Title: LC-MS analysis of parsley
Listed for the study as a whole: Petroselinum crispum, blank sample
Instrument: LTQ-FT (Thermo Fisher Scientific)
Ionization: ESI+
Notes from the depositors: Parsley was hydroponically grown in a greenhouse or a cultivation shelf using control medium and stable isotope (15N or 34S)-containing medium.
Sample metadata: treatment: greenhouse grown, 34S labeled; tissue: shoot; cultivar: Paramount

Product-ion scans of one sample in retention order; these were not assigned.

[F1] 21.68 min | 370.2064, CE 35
m/e, relative abundance
131.9606, 999
352.0678, 116
309.6973, 35
265.3068, 29
208.0647, 26
326.0728, 24
327.2463, 23
361.2455, 23
239.0791, 22
282.1511, 19
254.0051, 15
308.0884, 15
352.9738, 15
144.9190, 12
173.0427, 12

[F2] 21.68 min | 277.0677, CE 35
m/e, relative abundance
235.2288, 999
259.2277, 81
260.1912, 55
148.0515, 54
205.1491, 23
230.9822, 20
145.9406, 19
217.1649, 19
194.8326, 17
162.9675, 17
190.0339, 15
144.0080, 14
128.8924, 14
218.8897, 13

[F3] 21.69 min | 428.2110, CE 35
m/e, relative abundance
132.0997, 999
409.9663, 537
384.1494, 442
367.9945, 210
247.1161, 170
268.9120, 118
135.9307, 101
293.1110, 77
270.3061, 77
182.0542, 64
265.9954, 60
297.3289, 58
255.0741, 53
202.9331, 52
135.0818, 47
347.8474, 33
245.1820, 30
391.7198, 30

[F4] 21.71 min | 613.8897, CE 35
m/e, relative abundance
381.1895, 999
307.0519, 539
359.3094, 471
400.3416, 461
482.9623, 364
432.5189, 312
569.0172, 233
569.9412, 206

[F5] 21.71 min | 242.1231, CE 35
m/e, relative abundance
224.0260, 999
196.0569, 742
183.0430, 519
214.1476, 340
182.1329, 300
200.1400, 255
224.9137, 233
201.0721, 167
197.0309, 145
128.0320, 127
163.9829, 98
206.0541, 85
168.1269, 65
125.0287, 64
83.9914, 62
198.1202, 52
207.0328, 45
145.1809, 45

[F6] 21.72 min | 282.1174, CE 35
m/e, relative abundance
199.9773, 999
236.0270, 768
264.1952, 597
266.2045, 548
238.0482, 317
169.0130, 152
262.9071, 151
150.0792, 104
235.1766, 102
189.2013, 88
185.0512, 86
222.9435, 78
222.1088, 77
268.2843, 74
236.9485, 73
207.0954, 70
102.0564, 67
173.9651, 66

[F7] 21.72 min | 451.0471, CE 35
m/e, relative abundance
432.8621, 999
391.1311, 791
433.8969, 264
270.2025, 254
182.0370, 202
202.1029, 155
421.3415, 146
147.0805, 121
359.0159, 119
355.0298, 104
391.8886, 99
290.6799, 99
362.0452, 91
319.8028, 85
287.0736, 82
311.2325, 73
273.1141, 73
384.8087, 73

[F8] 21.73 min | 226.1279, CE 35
m/e, relative abundance
208.9112, 999
208.0401, 580
180.0517, 155
162.9246, 91
184.9517, 41
210.0068, 29
198.0983, 29
166.0675, 26
191.0033, 23
119.9810, 23
181.1728, 19
165.1275, 15
195.9090, 14
183.8272, 11
151.9656, 11
147.9910, 10

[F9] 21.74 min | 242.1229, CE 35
m/e, relative abundance
224.0557, 999
196.0019, 463
183.0182, 157
197.1171, 157
214.1975, 141
163.9721, 134
182.0640, 124
201.0398, 112
225.0188, 93
128.0799, 91
219.0927, 84
232.7752, 79
181.1208, 78
199.9754, 59
206.1108, 58
206.8162, 56
189.0610, 56
212.1465, 46

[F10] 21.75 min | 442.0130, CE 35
m/e, relative abundance
424.0902, 999
370.1557, 856
132.1194, 515
379.9591, 370
414.6721, 281
182.1095, 270
396.2546, 249
354.2012, 204
423.2192, 180
311.1400, 180
260.9866, 169
368.7634, 152
340.1046, 148
355.8122, 148
312.9282, 132
164.9787, 119
259.7619, 111
351.4287, 111

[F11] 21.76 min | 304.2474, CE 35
m/e, relative abundance
286.1427, 999
286.9586, 786
262.9360, 267
269.0480, 112
295.0404, 96
171.0247, 67
258.0038, 54
243.8027, 54
214.0299, 44
258.8312, 38
268.0374, 29
245.0367, 28
165.1562, 27
277.9604, 26
202.9616, 25
226.2348, 21
147.1611, 19
113.9996, 18

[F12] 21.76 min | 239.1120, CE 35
m/e, relative abundance
221.1331, 999
162.9193, 431
133.0893, 324
202.9962, 254
193.0635, 94
211.0551, 91
178.8891, 72
88.9213, 70
145.0513, 68
177.0665, 59
110.1335, 49
197.9209, 49
151.1141, 48
181.1317, 47
143.0864, 45
130.1400, 44
190.1993, 40
165.0584, 39

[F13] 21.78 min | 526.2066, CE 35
m/e, relative abundance
182.0652, 999
508.0837, 527
165.1230, 452
428.0413, 317
479.5234, 309
303.6680, 222
300.2444, 204
432.3885, 149
317.2860, 139
184.0591, 127
183.0094, 119
393.8279, 109
304.8351, 108
203.1338, 107
306.3607, 92
269.1129, 85
389.9915, 67
319.8051, 55

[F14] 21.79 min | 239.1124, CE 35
m/e, relative abundance
221.0528, 999
133.0141, 476
162.9158, 416
203.1028, 301
197.9164, 222
222.1665, 162
229.8188, 136
192.9793, 112
179.1347, 107
126.8301, 103
144.8320, 92
211.1084, 81
118.9507, 81
194.1273, 73
88.9924, 72
130.0337, 67
197.0749, 63
177.0317, 62

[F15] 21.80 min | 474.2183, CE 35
m/e, relative abundance
397.9879, 999
311.7744, 707
293.9286, 320
293.0156, 245
181.9402, 237
396.6707, 198
429.4848, 190
329.1761, 186
267.8694, 171
164.1967, 165
457.4981, 142
326.0457, 131
325.0382, 125
370.8624, 119
317.6656, 96
232.8831, 94
428.3565, 86
331.2757, 84

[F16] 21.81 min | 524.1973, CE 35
m/e, relative abundance
182.0549, 999
508.1463, 687
466.9592, 184
479.8324, 175
395.1370, 143
405.0756, 129
449.0741, 108
300.2799, 106
509.4766, 102
345.0206, 94
392.1669, 85
465.9742, 71
465.1820, 70
364.3787, 70
463.7170, 70
396.4264, 56
428.0175, 51
184.2132, 51

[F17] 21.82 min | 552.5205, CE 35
m/e, relative abundance
463.7749, 999
208.8493, 629
449.1019, 619
378.3410, 595
507.2514, 577
256.2068, 496
536.3738, 496
433.0356, 488
326.0818, 445
506.1724, 444
328.0031, 367
418.3360, 339
198.9743, 259

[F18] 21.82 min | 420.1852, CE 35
m/e, relative abundance
182.9951, 999
181.9644, 671
166.1013, 171
164.8802, 144
137.1414, 101
344.9486, 72
136.0598, 64
330.7448, 48
377.0995, 38
374.9345, 34
118.9810, 31
403.1333, 26
226.8813, 25
402.4041, 23
300.1330, 21
346.0052, 18
146.9436, 18
397.4763, 16

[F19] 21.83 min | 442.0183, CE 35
m/e, relative abundance
292.9334, 999
370.0374, 856
315.3246, 831
322.2451, 590
372.1580, 534
132.0489, 533
395.8884, 477
225.8932, 455
262.2646, 427
376.2577, 413
383.0008, 401
381.8385, 398
316.0654, 320
340.0707, 294
368.1298, 266
325.2656, 265
367.3783, 243
424.1073, 241

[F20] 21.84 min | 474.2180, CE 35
m/e, relative abundance
398.0724, 999
294.0398, 147
413.0582, 145
386.1052, 136
293.0068, 125
309.7243, 94
296.1593, 72
375.9816, 70
268.3376, 66
426.2600, 50
214.9276, 46
354.1720, 44
438.0669, 44
288.8624, 41
291.8586, 41
349.2628, 38
455.8114, 37
465.8624, 36

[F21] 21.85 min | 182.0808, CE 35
m/e, relative abundance
164.9693, 999
135.9839, 244
164.0780, 65

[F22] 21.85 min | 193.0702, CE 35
m/e, relative abundance
146.9318, 999
156.8920, 320
174.9389, 301
164.7919, 154
163.0834, 74
128.9974, 52
176.0136, 41
147.9049, 28
160.9772, 24
134.9163, 21
133.0565, 21
150.9084, 18
86.9107, 16
123.0714, 16
148.9227, 15
137.0185, 15
116.9895, 14
139.0157, 12

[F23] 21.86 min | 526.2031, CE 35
m/e, relative abundance
333.9845, 999
396.8599, 970
508.2470, 659
365.1262, 653
182.0446, 631
436.0020, 580
506.0506, 576
375.1076, 510
323.2305, 510
292.2977, 502
468.0953, 499
384.4267, 477
366.2735, 450
165.1285, 447
182.8591, 407
344.6689, 384
362.7601, 376
479.5613, 345

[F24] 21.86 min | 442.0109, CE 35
m/e, relative abundance
243.9576, 999
424.1340, 878
432.7104, 715
369.8669, 602
352.0517, 312
426.4489, 283
182.1679, 267
297.6853, 255
131.9613, 235
395.0782, 214
330.2148, 190
282.7610, 185
208.2630, 185
264.1581, 183
342.4123, 177
398.3961, 175
412.0946, 166
322.1940, 158

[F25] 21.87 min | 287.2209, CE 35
m/e, relative abundance
202.9932, 999
125.0168, 921
269.1550, 866
124.0592, 377
224.9884, 323
241.2923, 173
222.9006, 154
175.1351, 148
106.0310, 129
106.9910, 122
270.2435, 116
231.2352, 105
134.8627, 90
259.2034, 80
228.9659, 73
243.3027, 73
215.1129, 71
246.0385, 69

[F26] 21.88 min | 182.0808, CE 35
m/e, relative abundance
164.9090, 999
135.9917, 224

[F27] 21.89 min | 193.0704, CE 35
m/e, relative abundance
146.9542, 999
175.0219, 331
157.0139, 287
165.0530, 129
128.9967, 100
163.0317, 63
145.8328, 39
176.0356, 32
86.9422, 29
139.0078, 28
151.0191, 21
147.9600, 21
133.1163, 19
119.0606, 15
135.0573, 12
136.9811, 12
151.9111, 11
120.9805, 10

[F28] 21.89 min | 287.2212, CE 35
m/e, relative abundance
203.0322, 999
269.1754, 446
125.0388, 417
123.9760, 278
241.1613, 188
224.9355, 179
206.1279, 137
270.1365, 126
105.9700, 114
174.9485, 108
222.9401, 105
106.8877, 105
155.0832, 96
220.1341, 90
231.0978, 75
200.9174, 74
245.1181, 69
188.9048, 66

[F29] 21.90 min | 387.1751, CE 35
m/e, relative abundance
206.1037, 999
369.1784, 776
313.9341, 265
188.0861, 236
341.3341, 155
326.9888, 126
351.1708, 106
225.0868, 100
182.9866, 96
297.2213, 95
343.1949, 91
327.9710, 85
135.1014, 82
301.0439, 81
295.1888, 77
266.2996, 75
252.9259, 73
142.0805, 69

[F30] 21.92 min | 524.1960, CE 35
m/e, relative abundance
182.0989, 999
282.1189, 476
397.2081, 470
489.7551, 358
183.0987, 286
448.2494, 266
164.8984, 255
413.1566, 208
482.0043, 191
466.1548, 180
396.4721, 161
437.7373, 160
346.2993, 151
384.2507, 142
480.1749, 133
510.3691, 104
345.6757, 94
463.9862, 84

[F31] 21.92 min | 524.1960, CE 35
m/e, relative abundance
181.9539, 999
164.9328, 172
395.0576, 35
361.1561, 25
426.0294, 18
343.8139, 17
477.8792, 14
331.0350, 13
506.1592, 10
375.0723, 10

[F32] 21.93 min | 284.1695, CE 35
m/e, relative abundance
249.0742, 999
266.0766, 731
269.9927, 451
151.9696, 441
230.8242, 395
248.2738, 288
95.0095, 239
237.8994, 209
242.1409, 167
265.1606, 162
104.9335, 161
268.1644, 154
239.1750, 135
148.9222, 101
134.9641, 99
256.1519, 95
132.9609, 87
223.0825, 85

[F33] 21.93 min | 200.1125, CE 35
m/e, relative abundance
182.0499, 999
183.0830, 483
158.8451, 303
154.0285, 180
157.9013, 179
164.0340, 177
122.1216, 153
172.0441, 123
152.0159, 115
136.1249, 109
110.9450, 88
146.0910, 85
170.1405, 85
156.1153, 85
167.9036, 83
128.0313, 72
100.0124, 66
112.1421, 59

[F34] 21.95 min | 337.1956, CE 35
m/e, relative abundance
206.0351, 999
318.9681, 427
291.0284, 242
175.1397, 145
188.2216, 126
157.1104, 76
320.0269, 67
132.1389, 65
129.0440, 61
331.3885, 57
309.1631, 51
273.9684, 47
275.1503, 36
295.1842, 36
272.9948, 31
249.0410, 30
160.1547, 25
221.0248, 25

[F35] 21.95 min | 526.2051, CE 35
m/e, relative abundance
182.1167, 999
316.2964, 688
229.1588, 470
275.0608, 406
363.9536, 351
455.1899, 289
165.0224, 282
396.8350, 275
183.1521, 264
428.0345, 263
376.9232, 244
463.7735, 229
306.0765, 189
347.2140, 189
508.2137, 189
365.3420, 175
509.7465, 159
395.3196, 145

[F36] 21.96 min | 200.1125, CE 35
m/e, relative abundance
181.9843, 999
158.9491, 464
183.0675, 376
122.0055, 219
164.1045, 196
171.8792, 185
139.9070, 177
154.1724, 147
151.9798, 141
158.0171, 116
126.0636, 100
81.0716, 96
108.0620, 86
142.0729, 81
84.0863, 80
94.0180, 78
86.0466, 47
169.9016, 47

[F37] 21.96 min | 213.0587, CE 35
m/e, relative abundance
194.9627, 999
106.9908, 117
140.8533, 54
122.8690, 46
125.0066, 37
149.0325, 31
88.9868, 21
177.0039, 11
167.1190, 10

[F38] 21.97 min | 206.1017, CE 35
m/e, relative abundance
187.9757, 999
159.9706, 62
183.0207, 55
169.9866, 42
178.0044, 30
89.9944, 29
184.2200, 27
161.9578, 18
150.0799, 17
163.9541, 16
165.0451, 16
84.0203, 15
188.8472, 14
146.0317, 14
190.8973, 11
125.8604, 11
85.9707, 10

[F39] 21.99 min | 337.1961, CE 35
m/e, relative abundance
206.0958, 999
188.1140, 311
318.8425, 281
291.0937, 242
175.0856, 182
319.7895, 110
170.0925, 82
278.2256, 50
307.8577, 36
252.9707, 34
306.9849, 27
246.8479, 26
309.2353, 23
124.1361, 22
173.9987, 21
252.2221, 21
301.0727, 20
239.0908, 20

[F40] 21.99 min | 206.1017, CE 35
m/e, relative abundance
188.0052, 999
160.1379, 66
169.9885, 49
89.9300, 41
183.0436, 40
164.9339, 35
188.9928, 34
177.9927, 34
84.0183, 20
162.0898, 18
184.1359, 15
148.1079, 13
142.0484, 13
143.0683, 13
197.1127, 11
107.9665, 11
118.1207, 11
139.0732, 10

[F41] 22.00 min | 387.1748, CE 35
m/e, relative abundance
206.1056, 999
188.0491, 652
369.1483, 285
296.7538, 119
259.2160, 102
314.2023, 99
225.2671, 92
300.9724, 68
295.1525, 59
261.2523, 56
142.0760, 54
351.0283, 51
146.0086, 47
372.1283, 45
182.0019, 43
344.1369, 43
346.1003, 40
352.9543, 40

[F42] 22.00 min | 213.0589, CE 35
m/e, relative abundance
194.9335, 999
106.8821, 114
140.9074, 55
122.8940, 44
124.8658, 33
148.9276, 27
88.8895, 18
171.0846, 11

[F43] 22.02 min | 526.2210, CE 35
m/e, relative abundance
480.0306, 999
182.0201, 920
428.3086, 845
406.1553, 724
184.0545, 722
482.3672, 682
299.0323, 559
165.0936, 523
378.7485, 500
396.1433, 498
364.0887, 491
267.1877, 456
330.1585, 346
257.7995, 323
466.3947, 303
396.8716, 302
346.3193, 280
233.8681, 279

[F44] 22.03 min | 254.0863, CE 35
m/e, relative abundance
236.9063, 999
218.9198, 748
236.0478, 747
210.1369, 386
206.1376, 251
208.1480, 127
163.0875, 122
145.8351, 85
234.9240, 72
188.1225, 52
176.0447, 51
190.0818, 51
209.0205, 48
162.1299, 34
194.1577, 33
197.0705, 29
200.2198, 28
212.0349, 25

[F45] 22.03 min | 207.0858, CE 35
m/e, relative abundance
151.0516, 999
189.0596, 959
133.0367, 406
145.0399, 279
89.0329, 170
128.9866, 167
160.9782, 122
147.0938, 116
190.9963, 79
179.0442, 75
110.9996, 75
162.0680, 70
177.1276, 69
176.1249, 56
163.1355, 54
175.0907, 52
137.0664, 38
184.2247, 34

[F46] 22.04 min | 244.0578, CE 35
m/e, relative abundance
226.0636, 999
198.1542, 249
216.0038, 195
225.0700, 142
227.1058, 133
130.0422, 123
213.9428, 106
199.9142, 102
228.8278, 81
202.9867, 74
215.2178, 56
120.0797, 55
170.0214, 51
97.0746, 44
110.0143, 40
167.0935, 36
185.9550, 35
152.9771, 31

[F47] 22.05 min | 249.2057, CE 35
m/e, relative abundance
172.9746, 999
114.8579, 315
230.9247, 282
116.8752, 86
100.8535, 58
188.9933, 50
161.0745, 50
232.0480, 47
193.0448, 42
202.9013, 41
221.2009, 26
205.1336, 24
122.9510, 23
133.0770, 22
127.1109, 22
207.0631, 16
137.0347, 15
213.0577, 14

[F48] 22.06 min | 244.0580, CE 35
m/e, relative abundance
226.0145, 999
216.1001, 324
197.9606, 308
234.9506, 288
227.0606, 201
187.1453, 194
130.0175, 165
224.9476, 121
202.1095, 120
201.0407, 117
198.9949, 104
177.1456, 95
208.2197, 95
202.9795, 90
142.0921, 65
195.8044, 63
207.2201, 61
144.9092, 60

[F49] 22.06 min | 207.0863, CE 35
m/e, relative abundance
151.0671, 999
189.0703, 951
133.0336, 504
144.9580, 319
129.0055, 177
88.8953, 157
146.8241, 122
161.0737, 114
179.0174, 79
162.0652, 60
190.9901, 53
177.0100, 49
101.0249, 44
126.9318, 44
165.2020, 42
162.9309, 40
176.0915, 38
110.9858, 33

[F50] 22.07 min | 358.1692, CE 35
m/e, relative abundance
340.3310, 999
196.1238, 340
227.0553, 251
294.9875, 148
339.6655, 135
312.1445, 111
328.1365, 96
329.9631, 83
322.2242, 80
208.7605, 67
316.9268, 57
298.1542, 57
283.0616, 42
326.4049, 40
341.1758, 39
327.1641, 32
292.0717, 28
132.0755, 26

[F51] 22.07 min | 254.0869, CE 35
m/e, relative abundance
236.1264, 999
236.9425, 976
218.9896, 842
210.0593, 280
206.1504, 225
218.0563, 217
226.0010, 68
162.9678, 62
176.1695, 50
194.1883, 45
188.0228, 42
192.0422, 35
171.8579, 31
176.8672, 27
140.1408, 25
213.1635, 25
146.1409, 24
134.1303, 21

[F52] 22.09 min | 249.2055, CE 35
m/e, relative abundance
173.0671, 999
231.0569, 309
114.9003, 288
116.9212, 98
174.9049, 75
100.9799, 69
203.0096, 65
193.1414, 49
232.0503, 30
189.0874, 29
160.9761, 26
133.1072, 21
213.0820, 21
207.0751, 20
122.9829, 18
221.0277, 18
186.9808, 15
205.0369, 14

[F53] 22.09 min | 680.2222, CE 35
m/e, relative abundance
364.4017, 999
662.7557, 428
573.9177, 407
644.7693, 364
470.9609, 303
254.9743, 293
299.1159, 280
305.9556, 279
359.0626, 277
280.8972, 252
496.7750, 164
357.1654, 127
245.1865, 117
472.8572, 108
472.1009, 89
287.0781, 81

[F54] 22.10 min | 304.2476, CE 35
m/e, relative abundance
286.1542, 999
287.0276, 504
263.0444, 128
258.1657, 71
130.0936, 66
281.2166, 39
183.1752, 38
239.1118, 36
199.0384, 33
275.8406, 30
240.2857, 26
229.1267, 26
282.8932, 25
124.1157, 25
272.7781, 24
166.0395, 24
233.1561, 23
182.1449, 22

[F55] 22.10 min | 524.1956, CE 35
m/e, relative abundance
182.0622, 999
164.9654, 170
324.7191, 38
426.0155, 32
375.1704, 25
319.1141, 22
463.7970, 21
344.1436, 19
360.0601, 17
480.0244, 17
506.0558, 17
374.3314, 16
458.2960, 16
389.8339, 15
184.1435, 12
333.9701, 11

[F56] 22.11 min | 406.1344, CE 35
m/e, relative abundance
227.0078, 999
182.0381, 191
388.1207, 158
360.0414, 150
181.0526, 137
180.0816, 80
343.6938, 45
345.2693, 44
225.1613, 39
204.9875, 26
272.0083, 25
331.3522, 20
388.9131, 20
136.0778, 19
282.8045, 18
277.1740, 17
263.0858, 13
270.1430, 13

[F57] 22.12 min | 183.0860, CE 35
m/e, relative abundance
164.9871, 999
147.0472, 544
165.9630, 261
141.9265, 148
128.9581, 103
137.0499, 62
68.9812, 32
111.0295, 29
98.9708, 25
135.9708, 16
87.0107, 13

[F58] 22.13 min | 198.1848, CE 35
m/e, relative abundance
97.0029, 999
180.0378, 937
83.0029, 781
120.9946, 735
68.9146, 613
107.0425, 595
80.9691, 593
92.8955, 509
95.0722, 460
127.9605, 408
110.9892, 398
163.0907, 383
99.9123, 340
114.0122, 285
78.9680, 257
125.0044, 255
71.0036, 225
66.9281, 205

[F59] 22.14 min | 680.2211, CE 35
m/e, relative abundance
364.3869, 999
365.0239, 820
662.8543, 753
470.6953, 469
299.0271, 377
454.7036, 334
661.8245, 289
305.2824, 256
635.7200, 250
496.6819, 194
271.1385, 176
307.1101, 165
641.9324, 155
644.9211, 155
529.9498, 144
408.2442, 134
322.7562, 133
530.6396, 101

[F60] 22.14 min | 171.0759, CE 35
m/e, relative abundance
89.0536, 999
153.0317, 534
138.9725, 251
71.9810, 225
125.0693, 97
143.0588, 95
128.9651, 82
110.8819, 61
156.1404, 45
83.0334, 38
85.0573, 31
73.0524, 29
100.0471, 25
126.0558, 20
59.9072, 20
126.8626, 19
134.9531, 17
111.9185, 16

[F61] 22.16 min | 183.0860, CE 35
m/e, relative abundance
164.9465, 999
146.9432, 526
165.9686, 213
129.0058, 105
137.0169, 64
98.9398, 29
110.9530, 28
136.0893, 21
86.9811, 11

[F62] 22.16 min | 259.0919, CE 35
m/e, relative abundance
129.8896, 999
240.9964, 82
198.9797, 59
213.0171, 41
169.0708, 30
184.8465, 23
84.0204, 11
114.9399, 10

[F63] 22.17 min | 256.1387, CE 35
m/e, relative abundance
238.2369, 999
239.1015, 704
124.0520, 457
129.9455, 286
228.1291, 261
155.1730, 252
196.0586, 112
212.0495, 99
210.0628, 92
211.0929, 62
208.1066, 62
186.0984, 61
126.8399, 61
215.1237, 59
126.0052, 55
152.0741, 55
220.1521, 52
171.9911, 51

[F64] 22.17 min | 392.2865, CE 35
m/e, relative abundance
148.9503, 999
149.9920, 330
280.0522, 245
167.0494, 205
211.0108, 140
279.0573, 97
261.7788, 96
374.0203, 62
182.0115, 58
346.2278, 57
319.9923, 44
168.0422, 43
260.2692, 38
230.1459, 36
260.9031, 31
374.9914, 29
329.8000, 27
112.9695, 22

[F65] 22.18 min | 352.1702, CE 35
m/e, relative abundance
333.9352, 999
319.9910, 504
293.0128, 336
147.0138, 284
306.7243, 272
275.8217, 228
307.6853, 220
189.1664, 213
316.0421, 186
335.3139, 177
310.3739, 174
235.1871, 168
220.9358, 155
343.8705, 154
190.2287, 148
247.7777, 139
308.3121, 131
294.1255, 127

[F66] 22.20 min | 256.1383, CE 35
m/e, relative abundance
239.0039, 999
124.0170, 424
238.0160, 336
154.9701, 240
130.0724, 229
212.2466, 175
209.9875, 133
220.1135, 90
215.0749, 85
211.0447, 63
196.1604, 61
228.0925, 57
131.1257, 56
220.9737, 56
213.9105, 49
114.0943, 43
188.1328, 38
208.2674, 34

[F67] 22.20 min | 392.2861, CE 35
m/e, relative abundance
148.9637, 999
150.0220, 398
279.1232, 212
280.1075, 210
374.1650, 186
346.1123, 164
211.0336, 149
260.1570, 144
166.8852, 89
349.1631, 63
263.2581, 61
168.1055, 45
383.1726, 43
129.9998, 40
229.7412, 32
182.0781, 31
252.8614, 26
363.8160, 26

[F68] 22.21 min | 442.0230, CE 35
m/e, relative abundance
424.1439, 999
312.9370, 185
425.1761, 163
370.2306, 147
379.1161, 124
132.1377, 106
395.9235, 86
398.0212, 72
244.0555, 62
283.2871, 55
352.2648, 54
428.3045, 53
368.7345, 52
405.9306, 52
301.1718, 50
326.3274, 47
322.2070, 42
378.4005, 40

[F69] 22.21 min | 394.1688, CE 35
m/e, relative abundance
213.0228, 999
197.0432, 817
376.1051, 796
265.0691, 628
182.1036, 424
347.8469, 357
179.1478, 302
262.9731, 213
335.2298, 200
357.9213, 195
366.1445, 168
313.2082, 143
364.3347, 132
350.1400, 124
332.0137, 117
313.9636, 105
150.8926, 103
285.3550, 98

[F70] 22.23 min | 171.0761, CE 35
m/e, relative abundance
152.9795, 999
88.9771, 957
138.9925, 373
124.9752, 203
143.0097, 183
71.8862, 104
154.0543, 92
129.0491, 81
96.8802, 76
114.9340, 58
110.9106, 42
84.9407, 39
126.8342, 39
135.1010, 30
84.0209, 28
101.0516, 26
155.9507, 17

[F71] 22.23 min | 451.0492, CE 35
m/e, relative abundance
391.0725, 999
433.0667, 823
407.0778, 527
386.7633, 419
182.1013, 330
244.8665, 321
377.1328, 311
321.7798, 306
317.0964, 224
415.0859, 202
318.1118, 199
396.8816, 163
366.3855, 161
435.4673, 153
321.0258, 131
289.1380, 127
349.1294, 109
323.0881, 100

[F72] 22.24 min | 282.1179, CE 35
m/e, relative abundance
199.8231, 999
266.0391, 702
264.1776, 491
235.8607, 351
254.0093, 322
173.9307, 251
265.1773, 249
201.0655, 205
150.0046, 176
222.0560, 154
237.2295, 151
210.1690, 141
241.1481, 138
246.0461, 113
129.9836, 93
266.9612, 87
228.9129, 82
219.0957, 69

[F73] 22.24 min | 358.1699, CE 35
m/e, relative abundance
340.3026, 999
196.0827, 332
294.9807, 224
226.9631, 169
314.0317, 160
313.1290, 153
341.0952, 77
312.0558, 74
277.1404, 70
150.1032, 67
283.2838, 61
342.0032, 59
299.3451, 55
212.2307, 53
181.8385, 50
316.9978, 49
293.1772, 48
255.7952, 44

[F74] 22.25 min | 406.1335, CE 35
m/e, relative abundance
227.0165, 999
181.0854, 197
182.0097, 167
389.1194, 122
388.0631, 101
275.1529, 73
347.2332, 51
360.2030, 51
290.1696, 41
272.2440, 41
362.9605, 40
345.9312, 39
185.0803, 37
273.8604, 35
276.9314, 33
338.3256, 30
265.2318, 29
225.0681, 29
